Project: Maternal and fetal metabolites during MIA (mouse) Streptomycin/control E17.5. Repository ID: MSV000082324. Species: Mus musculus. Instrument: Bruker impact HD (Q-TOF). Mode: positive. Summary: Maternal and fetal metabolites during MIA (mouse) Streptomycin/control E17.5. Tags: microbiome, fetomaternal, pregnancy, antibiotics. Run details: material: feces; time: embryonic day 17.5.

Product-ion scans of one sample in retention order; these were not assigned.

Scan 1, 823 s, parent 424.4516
424.4520|100
200.1971|3
195.1232|3
165.0889|2
422.3496|2
313.3451|2
284.3140|2
133.0873|2
150.1364|2
201.1621|2
422.2344|2
85.1020|1
173.1700|1
383.3356|1
151.1483|1
187.1884|1
312.3260|1
317.1672|1
85.0283|1
190.0968|1
256.8704|1
335.9761|1
386.2235|1
405.1656|1
187.1136|1
289.9828|1
367.2399|1
420.3603|1

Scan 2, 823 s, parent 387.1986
387.1977|100
385.2572|33
385.2934|25
341.1964|24
385.1789|13
80.9480|9
190.9055|8
269.8476|6
82.9454|6
247.2412|5
252.0103|5
283.1468|4
147.1175|4
365.2453|4
385.3635|4
208.9722|3
384.7924|3
384.1976|2

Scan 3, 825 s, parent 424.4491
424.4509|100
200.1975|10
149.0948|6
90.9765|4
142.9798|3
172.1692|3
200.0044|3
144.1393|3
185.0450|2
379.3022|2
115.9634|2
223.1166|2
149.1299|2
281.3062|2
214.1678|2
203.1727|2
215.0163|2
269.2111|2
216.1214|2
185.1304|2
365.1876|2
397.2267|2
168.9465|2
228.8763|2
371.2236|2
422.4419|2
391.2985|1
400.9430|1

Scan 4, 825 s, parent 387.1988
387.1968|100
385.2537|73
341.1850|21
385.3061|19
269.1058|11
385.1974|8
191.1711|6
125.1294|6
169.9773|6
216.9182|6
339.3569|6
111.1194|6
356.0083|6
385.3548|6
363.0067|5
367.1489|5
385.1436|5
264.0692|5
180.9782|4
283.1507|4

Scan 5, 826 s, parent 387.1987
387.2002|100
385.2575|45
341.1457|8
200.0579|8
385.2033|8
173.0244|8
385.3748|7
165.1602|6
84.9025|6
338.3492|6
149.0285|6
216.9636|5
355.7520|5
135.0017|5
262.0918|5
200.1545|4
318.9541|4
353.2698|4
367.0027|4
385.1671|4
199.0253|4
322.9923|4
337.1674|4
178.1626|3
218.9139|3
339.3429|3
384.4491|3
216.9189|3

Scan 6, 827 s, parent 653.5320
653.5314|100
651.5057|5
634.5792|4
375.2895|3
650.4354|3
650.5564|3
650.6620|3
615.5365|3
136.0373|3
642.4474|3
651.5721|3
97.0687|3
393.0646|2
591.3671|2
215.1471|2
241.1638|2
307.2618|2
635.5833|2
280.2696|2
401.2302|2
643.3373|2
163.0504|2
203.9111|2
651.4054|2
118.0624|2
133.9808|2
243.0705|2
262.1993|2

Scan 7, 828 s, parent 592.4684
592.4716|100
576.4408|54
577.4435|26
202.1235|11
548.4158|7
590.4630|7
188.1051|6
216.1384|4
577.3963|4
578.4539|4
174.0930|3
563.4226|3
590.3828|3
571.5124|3
294.1104|2
549.4066|2
175.9842|2
202.0889|2

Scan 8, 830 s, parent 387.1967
387.1967|100
385.2586|30
341.1823|11
150.1028|9
215.0208|9
368.3893|8
149.0235|7
177.1612|7
233.2355|7
385.3901|7
343.9828|7
229.0419|6
385.3452|6
157.9762|5
325.9206|5
370.2625|5
149.1236|4
341.9659|4
380.0160|3

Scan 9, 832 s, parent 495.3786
495.3799|100
493.5377|18
493.2231|10
187.0376|9
453.3288|9
96.0867|7
135.1199|7
354.8101|7
454.3200|7
228.0226|7
111.1089|7
487.3731|7
251.0518|6
203.0950|6
264.2445|6
283.2789|6
428.3975|6
479.3116|6
491.7811|6
88.0449|6
195.0019|6
238.0169|6
232.1364|5
493.4649|5
268.2888|5
492.4741|5
475.2934|5
171.1356|4

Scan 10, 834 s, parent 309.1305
309.1297|100
307.1856|14
266.2426|9
280.2099|7
133.9889|7
163.0727|6
200.1149|6
80.9444|6
140.9697|6
138.9124|6
143.1049|6
140.9462|5
269.3105|5
241.1391|5
159.1017|5

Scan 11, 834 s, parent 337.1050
337.1043|100
335.2134|17
121.1005|15
274.1241|13
335.2570|13
295.1329|11
319.2811|11
237.1085|10
168.0858|9
254.2888|9
123.0757|9
240.1622|9
311.9071|6
151.0790|5

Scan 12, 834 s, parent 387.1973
387.1988|100
385.2575|58
283.1467|10
385.2953|10
275.2711|8
385.2162|8
341.1929|6
312.1485|6
325.1884|6
345.2125|6
180.9971|5
115.9379|5
167.0367|5
165.1568|5
343.9828|5
385.3929|5
116.0754|5
151.1503|4
369.2240|4
80.9485|4
81.0707|4
266.0891|3
385.1826|3
363.1129|2

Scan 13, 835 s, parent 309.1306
309.1265|100
144.8893|20
268.3058|12
163.0769|8
165.0845|7
273.3416|7
80.9460|7
307.1595|6
141.9785|6
97.0993|5
195.0978|5
150.9323|5
241.1388|5
260.8862|5
237.1867|5

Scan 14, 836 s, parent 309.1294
309.1295|100
270.2957|8
307.1963|7
307.3146|7
261.0955|7
110.0846|6
307.2231|6
80.9422|4
268.3014|4
307.1495|4

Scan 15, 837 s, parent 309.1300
309.1324|100
307.1806|19
80.9489|15
216.8653|12
268.1299|10
97.0652|9
232.9585|7
307.2674|7
156.0561|6
261.9869|6
302.9493|6
274.9637|6
293.2082|6
295.2646|5
109.0881|4

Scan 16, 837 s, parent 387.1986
387.1997|100
385.2538|48
341.1939|11
188.8936|7
342.1903|5
361.9908|5
339.3376|5
369.1859|4
385.3816|4
313.2125|4
216.9195|4
283.1456|4
133.9693|3
308.9708|3
331.0873|3
332.8866|3
297.1243|2

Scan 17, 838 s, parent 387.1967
387.1998|100
385.2585|47
385.1976|15
341.1945|8
344.7229|6
303.2622|6
115.9652|6
207.1355|5
283.1381|5
183.0302|4
298.1125|3
275.7889|3
384.2622|3
385.1163|3

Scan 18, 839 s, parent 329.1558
329.1529|100
196.1174|14
251.9175|13
281.2022|11
327.2097|11
193.0025|10
290.8999|9
300.9516|9
149.0592|8
90.9810|8
265.8979|8
165.1595|7
232.1683|7
286.1061|7
230.8809|7
150.9552|6
265.8388|6
194.8674|6
263.9066|6
326.8330|6
327.1563|5
281.8879|4

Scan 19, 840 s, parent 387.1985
387.1995|100
385.2535|25
385.2968|19
385.2178|17
341.1959|9
339.3209|6
143.1241|5
206.1059|4
286.9499|4
252.2229|4
341.1415|3
146.9739|3
241.2231|3
349.2727|3
299.1506|2
284.1527|2
306.9082|2
355.1758|2
385.3441|2
385.1026|2

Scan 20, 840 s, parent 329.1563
329.1592|100
263.8906|20
283.1467|16
225.1096|14
95.0866|7
227.8797|7
181.0821|6
262.8946|6
306.9231|6
327.1516|6
90.9654|5
231.2046|5
302.8174|5
303.9792|5
265.8898|5
191.8952|4
286.3130|4
305.9718|4
115.9651|4
174.1456|4
255.1096|4
282.9055|4
327.2003|4

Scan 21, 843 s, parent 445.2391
445.2422|100
443.3186|17
443.2599|8
399.2250|6
89.0558|5
269.1903|5
399.1832|5
285.2475|5
178.0852|4
132.1003|4
226.2164|4
400.2411|4
403.0614|4
279.1937|4
309.0215|4
209.1169|4
387.2146|4
400.7895|4
402.2627|4
428.7347|4
181.0759|3
337.1013|3
216.9286|3
245.1874|3
417.3833|3
97.0643|2
424.3580|2
353.2195|2

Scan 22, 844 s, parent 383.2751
383.2765|100
379.9829|9
381.3277|8
109.1032|7
326.9743|7
287.7416|7
337.0944|6
203.1280|5
251.1189|5
381.1837|5
217.0865|5
298.9473|5
339.3363|5
329.1740|4
338.3468|4
343.2094|4
381.2166|4
216.9252|3

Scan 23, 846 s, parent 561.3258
559.3766|100
561.3240|76
559.5155|57
299.3074|10
469.3149|9
558.4990|9
282.2856|8
253.1454|7
474.2773|6
537.2839|6
357.1683|5
133.0987|5
283.2775|5
137.0593|5
524.9990|5
543.4600|5
183.0602|4
487.2328|4
292.0001|4
435.7052|4
334.9718|4
535.8149|4
559.5962|4

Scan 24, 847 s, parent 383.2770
383.2792|100
381.2017|7
360.8745|6
342.1677|6
339.3414|5
203.1327|5
327.1221|5
338.3343|5
117.9575|5
369.3455|5
315.1288|4
129.9841|4
361.1608|4
143.0845|4
340.7109|4
337.9914|4
381.0033|3
341.2707|3

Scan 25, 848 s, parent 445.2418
445.2389|100
443.3380|17
443.3076|13
399.2403|10
307.3004|8
89.0611|6
201.1059|6
330.9364|6
401.9699|5
149.0931|5
341.2001|5
364.0999|5
357.8218|4
422.9780|4
425.1720|4
399.1523|4
428.3690|4
361.1956|4
400.2431|4
80.9393|3
285.1314|3
226.9530|3
283.1603|3
409.2366|3
425.3733|3
107.9722|3
147.0636|3
158.9599|3

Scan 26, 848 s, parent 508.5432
508.5433|100
256.2633|10
506.5314|10
465.3735|6
464.3236|5
284.2920|4
506.4821|4
505.2867|4
312.3248|3
152.1374|3
291.9059|3
117.9583|3
137.0975|3
443.3589|3
267.1428|3
450.4613|3
357.2110|3
451.0597|3
458.2003|3
228.2395|2
412.3127|2
505.2228|2
506.8919|2
338.1702|2
384.3611|2
466.9757|2
505.4917|2
478.5243|2

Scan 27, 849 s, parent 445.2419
445.2398|100
443.3366|24
399.2276|19
443.2998|19
279.0576|6
189.0107|5
443.2652|4
199.0691|4
261.0762|4
133.9734|4
226.9489|4
111.1175|4
303.1258|4
426.3553|4
442.3433|4
98.1031|4
223.0792|4
276.8792|4
381.2878|4
341.1928|3
275.1125|3
409.3468|3
167.0289|3
109.1005|2
242.0903|2
424.2503|2

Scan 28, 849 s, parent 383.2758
383.2719|100
203.1254|15
80.9489|11
381.2388|10
367.2760|10
154.9673|8
178.1611|8
337.2735|7
268.7120|7
295.1108|7
335.2730|6
107.9676|6
341.1817|6
338.3359|6
161.1307|5
280.0969|5
251.1805|4

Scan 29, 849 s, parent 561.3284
559.5172|100
561.3217|54
559.3846|37
559.3340|10
281.2965|6
558.4460|6
313.2757|5
310.3131|5
548.4213|5
87.0604|5

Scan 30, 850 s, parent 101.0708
101.0709|100
98.0086|12

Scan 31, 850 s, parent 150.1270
150.1261|100
143.1768|20
110.9734|17
132.1059|15
110.0607|12
134.0987|10

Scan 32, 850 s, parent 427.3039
427.3015|100
425.2167|9
424.4418|6
165.0915|6
141.8148|6
191.1047|5
177.0921|5
331.1796|5
123.0802|5
163.1081|5
425.2515|5
420.9879|4
95.0843|4
381.3005|4
177.1232|4
386.2343|4
243.0519|3
257.1768|3
354.1841|3
425.3658|3
291.1566|3
224.2823|3
383.1114|3
420.7979|2

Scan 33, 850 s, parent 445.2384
445.2425|100
443.3279|24
399.2480|14
443.2927|13
165.0822|12
177.1113|11
110.1049|10
115.9621|10
403.7817|9
416.7827|8
443.2274|8
216.0600|8
333.2007|8
368.7707|7
384.9229|7
442.3242|7
226.9559|7
427.3590|7
105.0697|6
151.1494|6
429.4800|6
277.0611|6
152.9928|6
402.3393|6
404.9960|6
265.2216|5
413.3664|5
341.1885|5

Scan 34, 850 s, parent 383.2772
383.2749|100
157.0265|15
136.0037|10
315.0042|10
338.3421|10
147.0071|9
341.7925|9
366.3669|9
334.1375|9
90.9819|7
337.2177|7
381.7712|6
375.9901|5

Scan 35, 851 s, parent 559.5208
559.5185|100
304.1777|2
556.3964|1
515.3135|1
444.7662|1
552.8718|1
410.6817|1
79.0530|1
359.1892|1
369.1347|1
557.3748|1
442.3101|1
172.0120|1
87.0464|1
122.0967|1
276.2302|1
556.8907|1
335.3259|1
342.7811|1
455.9677|1
513.3110|1
557.0329|1
220.9815|1
365.1063|1
556.5880|1
222.9778|1
349.9189|1
403.9651|1

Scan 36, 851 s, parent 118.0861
118.0847|100
94.9426|5

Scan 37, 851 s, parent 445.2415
445.2383|100
443.3009|24
399.2258|16
443.3398|12
290.3017|7
400.2314|7
427.3382|6
341.1924|6
283.2042|6
290.1380|5
365.3259|5
218.9129|5
395.2034|5
443.1382|5
183.0647|4
212.9372|4
343.2156|4
367.0415|4
442.3913|4
197.0748|4
384.9686|4
115.9619|4
400.3940|3
403.2437|3
366.9600|3
415.3581|3

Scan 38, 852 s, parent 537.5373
282.2788|100
537.5363|63
283.2855|20
281.2948|18
299.3031|15

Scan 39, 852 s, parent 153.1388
153.1392|100
153.0643|13
153.0827|10
153.0982|9
152.0813|5

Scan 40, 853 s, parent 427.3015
383.2426|100
90.9778|83
111.1166|83
201.1240|83
165.0900|65
177.0892|63
205.1281|63
247.1702|63
425.2982|61
206.9008|59
187.1129|54
411.3832|50
249.2780|46
165.0680|43
370.1962|43
410.3438|43
151.0730|41
325.3661|41
150.0956|39
228.1590|39
241.0820|37
297.0016|37
368.1011|35
187.0302|33
145.0625|24
174.1390|20

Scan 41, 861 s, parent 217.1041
217.1058|100
80.9464|30
177.1044|18
136.0593|12
175.9567|11
148.9418|11
151.9396|9
134.0600|7
153.9360|7
133.9232|6

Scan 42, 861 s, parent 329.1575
329.1573|100
158.9605|24
311.2231|16
281.8893|15
80.9501|15
201.0512|12
281.9149|11
90.9752|10
208.1311|10
200.0704|10
263.8920|9
245.9904|8
237.8877|7
268.9846|7
306.8310|6
115.9634|5
324.3707|5

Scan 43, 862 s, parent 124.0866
124.0866|100
121.9663|1

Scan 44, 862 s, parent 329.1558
329.1553|100
211.0370|20
168.9671|12
235.8890|11
239.2383|11
285.1569|11
210.8607|10
262.8889|9
261.1030|9
283.1586|9
123.1119|9
242.8563|9
283.1399|8
263.8957|7
305.9203|7
310.9311|7
230.8896|6
194.8714|5

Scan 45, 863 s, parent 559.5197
559.5165|100
556.3737|4
556.5369|3
515.3167|3
87.0443|2
254.9812|2
158.1274|2
294.2733|2
509.2891|2
195.1078|2
115.9615|2
117.9588|2
235.1609|2
534.5229|2
241.1012|2
539.3213|2
265.1244|2
484.3527|2
557.3821|2
259.1663|2
415.2275|2
519.2601|2
556.4086|2
218.9187|2
226.9497|2
337.2177|2
383.1721|2
513.3818|2

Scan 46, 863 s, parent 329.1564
329.1529|100
286.2925|14
248.9005|11
263.8897|10
327.1913|10
123.1211|9
130.9446|9
174.1367|9
283.1518|9
90.9715|9
327.2285|8
327.3755|8
293.2116|8
305.9871|8
325.9888|8
113.1318|7
165.1220|7
260.8832|6
258.8781|5
311.3221|5
286.9763|4

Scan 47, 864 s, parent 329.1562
329.1554|100
158.9596|14
175.0341|11
283.1449|10
323.9901|9
90.9741|8
117.9584|8
190.9831|8
81.0695|8
132.9948|7
231.1778|7
281.8976|7
327.1956|7
243.9896|7
286.9109|7
327.2631|7
225.1081|6
118.9678|6
95.0780|6
252.9132|6
212.8656|6
80.9474|5
165.1117|5
258.9637|5
263.8905|4
313.2708|4

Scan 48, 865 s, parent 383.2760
383.2742|100
338.3571|12
216.9245|12
341.1959|10
87.0417|10
338.3351|10
375.1171|9
380.9765|9
193.0831|9
145.0480|8
287.1442|8
327.1336|8
381.2713|8
231.1324|7
107.0857|7
365.2076|7
159.1213|6
269.0724|6
209.0768|4
381.1944|4

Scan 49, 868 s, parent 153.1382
153.1396|100
152.0822|29
153.0975|19
153.0649|16
152.1168|10

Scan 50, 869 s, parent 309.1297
309.1304|100
151.1164|13
226.9517|12
242.9333|12
90.9783|10
266.9825|10
269.3032|10
307.1233|9
263.9789|8
250.9333|8
307.1812|8
85.0275|7
80.9479|7

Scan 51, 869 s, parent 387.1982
387.1982|100
385.2578|51
385.2182|13
341.1897|9
202.8868|9
283.1488|7
85.0781|7
329.1658|7
363.0740|7
216.9125|7
287.1216|6
320.9495|6
385.1477|6
249.9258|6
320.8606|5
340.8026|5
384.0720|4
